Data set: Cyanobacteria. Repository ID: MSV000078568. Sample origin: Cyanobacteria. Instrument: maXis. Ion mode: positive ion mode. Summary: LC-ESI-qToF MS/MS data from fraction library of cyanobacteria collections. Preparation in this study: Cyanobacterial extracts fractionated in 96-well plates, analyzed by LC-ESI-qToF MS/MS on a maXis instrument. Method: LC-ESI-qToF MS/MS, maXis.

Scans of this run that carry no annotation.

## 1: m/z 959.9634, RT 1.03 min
| m/z | rel. int. |
|---|---|
| 959.9639 | 999 |
| 958.3250 | 19 |
| 958.0250 | 20 |
| 879.5282 | 17 |
| 831.1148 | 18 |
| 811.6013 | 22 |
| 805.7715 | 16 |
| 802.0188 | 22 |
| 771.6930 | 20 |
| 768.7985 | 22 |
| 767.0115 | 25 |
| 741.4747 | 22 |
| 425.3674 | 24 |
| 352.8866 | 20 |
| 276.9526 | 19 |
| 226.9500 | 21 |
| 216.9256 | 21 |
| 101.0047 | 23 |

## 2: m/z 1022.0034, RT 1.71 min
| m/z | rel. int. |
|---|---|
| 945.9937 | 50 |
| 944.9826 | 389 |
| 944.5668 | 102 |
| 944.4445 | 69 |
| 944.1282 | 125 |
| 943.9928 | 999 |
| 943.4905 | 69 |
| 927.3046 | 69 |
| 873.3882 | 95 |
| 781.6660 | 100 |
| 559.4886 | 67 |
| 558.4957 | 99 |
| 554.9688 | 65 |
| 504.8188 | 67 |
| 469.9190 | 78 |
| 448.1892 | 67 |
| 194.0774 | 87 |
| 101.0087 | 100 |

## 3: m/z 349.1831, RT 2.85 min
| m/z | rel. int. |
|---|---|
| 349.1837 | 999 |
| 347.2506 | 80 |
| 347.1676 | 70 |
| 347.1229 | 117 |
| 341.0450 | 89 |
| 332.1100 | 100 |
| 329.1466 | 69 |
| 326.8355 | 67 |
| 325.9186 | 64 |
| 311.0125 | 59 |
| 307.2472 | 67 |
| 303.8828 | 72 |
| 299.0792 | 62 |
| 291.9320 | 59 |
| 290.9806 | 77 |
| 289.0215 | 85 |
| 283.8878 | 65 |
| 280.0111 | 59 |
| 277.0780 | 84 |
| 273.9462 | 79 |
| 269.0597 | 74 |
| 266.0060 | 89 |
| 264.1104 | 69 |
| 252.0885 | 82 |
| 252.0569 | 79 |
| 252.0316 | 67 |
| 234.1814 | 60 |
| 215.0807 | 55 |
| 186.9892 | 65 |
| 186.1763 | 60 |
| 186.1383 | 72 |
| 186.0922 | 69 |
| 165.9241 | 72 |
| 149.0213 | 65 |
| 97.0631 | 62 |

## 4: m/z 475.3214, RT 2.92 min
| m/z | rel. int. |
|---|---|
| 475.3253 | 999 |
| 473.2336 | 67 |
| 467.7120 | 67 |
| 466.1382 | 67 |
| 458.2410 | 85 |
| 456.1793 | 78 |
| 445.1139 | 70 |
| 437.6708 | 65 |
| 414.8096 | 101 |
| 405.6809 | 81 |
| 399.9227 | 70 |
| 373.0726 | 73 |
| 369.7050 | 65 |
| 364.9253 | 105 |
| 364.1311 | 86 |
| 351.9744 | 73 |
| 344.1582 | 93 |
| 340.1012 | 75 |
| 337.0798 | 81 |
| 331.0991 | 70 |
| 330.0930 | 72 |
| 308.1307 | 75 |
| 306.1459 | 65 |
| 292.9261 | 73 |
| 269.0533 | 81 |
| 244.0046 | 69 |
| 243.1504 | 80 |
| 203.1081 | 80 |
| 176.0763 | 75 |
| 171.1227 | 67 |
| 167.0671 | 81 |
| 166.1551 | 75 |
| 157.1690 | 78 |
| 150.0930 | 93 |
| 140.0658 | 65 |
| 134.0291 | 64 |

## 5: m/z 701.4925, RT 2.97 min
| m/z | rel. int. |
|---|---|
| 701.4913 | 999 |
| 699.3499 | 51 |
| 687.1972 | 55 |
| 682.4158 | 68 |
| 671.8555 | 60 |
| 618.8575 | 86 |
| 584.7415 | 51 |
| 581.1182 | 70 |
| 575.4178 | 58 |
| 565.1467 | 54 |
| 540.0793 | 57 |
| 525.0144 | 57 |
| 510.2031 | 52 |
| 501.1756 | 60 |
| 499.1859 | 60 |
| 490.2656 | 64 |
| 459.1853 | 61 |
| 434.1385 | 61 |
| 405.0736 | 51 |
| 273.0674 | 51 |
| 273.0345 | 58 |
| 264.0847 | 64 |
| 243.0820 | 66 |
| 208.1310 | 51 |
| 156.0711 | 68 |
| 137.0576 | 57 |
| 119.0874 | 68 |

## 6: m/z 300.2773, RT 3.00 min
| m/z | rel. int. |
|---|---|
| 300.2780 | 999 |
| 292.2723 | 49 |
| 280.0479 | 43 |
| 271.0550 | 47 |
| 264.2368 | 51 |
| 263.7318 | 49 |
| 261.1914 | 55 |
| 257.2435 | 50 |
| 254.1564 | 50 |
| 240.9827 | 47 |
| 239.2371 | 62 |
| 238.1178 | 52 |
| 235.1630 | 43 |
| 223.0655 | 58 |
| 222.1108 | 39 |
| 221.1256 | 57 |
| 220.9510 | 45 |
| 220.0984 | 47 |
| 220.0614 | 44 |
| 213.1311 | 45 |
| 204.0850 | 68 |
| 199.0946 | 77 |
| 180.9264 | 46 |
| 179.0200 | 45 |
| 178.0148 | 46 |
| 169.0823 | 53 |
| 164.0758 | 49 |
| 146.8909 | 61 |
| 141.0805 | 49 |
| 140.1438 | 39 |

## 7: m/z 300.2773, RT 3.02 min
| m/z | rel. int. |
|---|---|
| 300.2790 | 999 |
| 298.1308 | 19 |
| 295.1102 | 11 |
| 291.7509 | 12 |
| 281.1081 | 16 |
| 264.2362 | 17 |
| 263.7319 | 42 |
| 262.0896 | 11 |
| 262.0445 | 13 |
| 261.1850 | 12 |
| 261.1207 | 11 |
| 257.2481 | 11 |
| 256.0988 | 13 |
| 235.1659 | 32 |
| 229.0490 | 12 |
| 227.1896 | 12 |
| 225.1084 | 12 |
| 222.1479 | 12 |
| 220.0998 | 20 |
| 220.0791 | 13 |
| 214.0853 | 13 |
| 178.9481 | 12 |
| 171.1241 | 14 |
| 171.0992 | 12 |
| 167.1520 | 12 |
| 163.0703 | 11 |
| 162.9712 | 18 |
| 141.1469 | 14 |
| 140.1435 | 112 |

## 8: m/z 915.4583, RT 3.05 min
| m/z | rel. int. |
|---|---|
| 915.4550 | 398 |
| 801.3760 | 151 |
| 800.3475 | 140 |
| 798.0543 | 154 |
| 787.3815 | 151 |
| 786.3777 | 159 |
| 785.3589 | 365 |
| 784.3641 | 741 |
| 721.4494 | 140 |
| 688.8312 | 148 |
| 624.3409 | 181 |
| 620.3141 | 178 |
| 619.7937 | 154 |
| 607.2948 | 192 |
| 586.2682 | 156 |
| 552.2875 | 283 |
| 551.2819 | 648 |
| 537.2774 | 189 |
| 528.4587 | 159 |
| 504.2364 | 200 |
| 503.2242 | 173 |
| 429.1681 | 203 |
| 421.1938 | 225 |
| 420.1902 | 628 |
| 392.1566 | 176 |
| 382.1847 | 151 |
| 381.1759 | 280 |
| 366.1949 | 272 |
| 365.1810 | 884 |
| 268.1301 | 143 |
| 243.1088 | 230 |
| 199.1074 | 999 |
| 195.0783 | 140 |
| 179.0826 | 143 |
| 171.1085 | 140 |
| 120.0842 | 148 |

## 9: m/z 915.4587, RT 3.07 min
| m/z | rel. int. |
|---|---|
| 915.4695 | 151 |
| 913.4191 | 164 |
| 897.4271 | 154 |
| 802.3791 | 268 |
| 801.3639 | 427 |
| 800.3599 | 459 |
| 789.9788 | 193 |
| 786.3592 | 199 |
| 785.3669 | 509 |
| 784.3672 | 896 |
| 700.3408 | 154 |
| 677.9619 | 156 |
| 635.3427 | 159 |
| 634.3254 | 167 |
| 607.2861 | 185 |
| 565.4920 | 148 |
| 552.2903 | 188 |
| 551.2909 | 694 |
| 537.2706 | 392 |
| 503.2272 | 254 |
| 422.1912 | 196 |
| 421.1921 | 159 |
| 420.1925 | 951 |
| 392.1705 | 154 |
| 381.1751 | 903 |
| 366.1885 | 201 |
| 365.1806 | 999 |
| 298.1542 | 246 |
| 282.1502 | 185 |
| 244.1084 | 172 |
| 243.1147 | 159 |
| 215.1158 | 257 |
| 213.1136 | 170 |
| 199.1093 | 684 |
| 167.0842 | 162 |
| 150.0936 | 148 |

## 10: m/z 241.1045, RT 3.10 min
| m/z | rel. int. |
|---|---|
| 241.1030 | 999 |
| 239.1640 | 65 |
| 239.0945 | 65 |
| 231.0154 | 80 |
| 227.9311 | 70 |
| 226.1760 | 79 |
| 225.1490 | 87 |
| 225.0884 | 94 |
| 223.1397 | 102 |
| 221.0012 | 82 |
| 219.2442 | 89 |
| 207.0041 | 72 |
| 201.8307 | 75 |
| 201.1922 | 67 |
| 201.1668 | 151 |
| 185.0646 | 90 |
| 180.9933 | 64 |
| 170.8493 | 64 |
| 169.0900 | 80 |
| 162.9714 | 64 |
| 161.0054 | 121 |
| 160.9498 | 69 |
| 158.9186 | 84 |
| 148.1091 | 70 |
| 148.0365 | 67 |
| 141.1467 | 75 |
| 141.0497 | 74 |
| 140.1460 | 200 |
| 138.9890 | 70 |
| 137.1031 | 111 |
| 137.0692 | 69 |
| 136.1155 | 65 |
| 115.0347 | 75 |
| 111.0774 | 70 |
| 107.0472 | 70 |

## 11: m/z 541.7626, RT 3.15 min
| m/z | rel. int. |
|---|---|
| 541.7657 | 999 |
| 529.2675 | 92 |
| 528.7731 | 132 |
| 528.4913 | 151 |
| 528.2636 | 348 |
| 527.7642 | 263 |
| 519.4909 | 105 |
| 514.2750 | 93 |
| 509.9973 | 165 |
| 507.9891 | 114 |
| 507.4939 | 134 |
| 503.2300 | 154 |
| 498.4932 | 133 |
| 492.2345 | 125 |
| 454.2243 | 148 |
| 453.7275 | 260 |
| 453.2223 | 481 |
| 439.7300 | 186 |
| 439.2246 | 256 |
| 420.1957 | 134 |
| 407.1967 | 123 |
| 381.1912 | 87 |
| 380.1786 | 250 |
| 379.1946 | 111 |
| 360.1913 | 94 |
| 352.1823 | 88 |
| 306.1429 | 121 |
| 295.1655 | 177 |
| 223.1083 | 129 |
| 215.1187 | 112 |
| 195.1097 | 135 |
| 158.0806 | 94 |
| 153.0647 | 151 |
| 150.0898 | 417 |
| 140.0714 | 263 |
| 112.0747 | 115 |

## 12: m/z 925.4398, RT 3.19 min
| m/z | rel. int. |
|---|---|
| 923.0126 | 429 |
| 922.0095 | 999 |
| 789.9846 | 45 |
| 788.7649 | 22 |
| 677.9773 | 44 |
| 675.9799 | 34 |
| 454.9495 | 25 |
| 433.9355 | 22 |
| 390.1804 | 23 |
| 389.1873 | 30 |
| 306.1441 | 22 |
| 250.9258 | 22 |
| 223.1078 | 51 |
| 140.0715 | 24 |
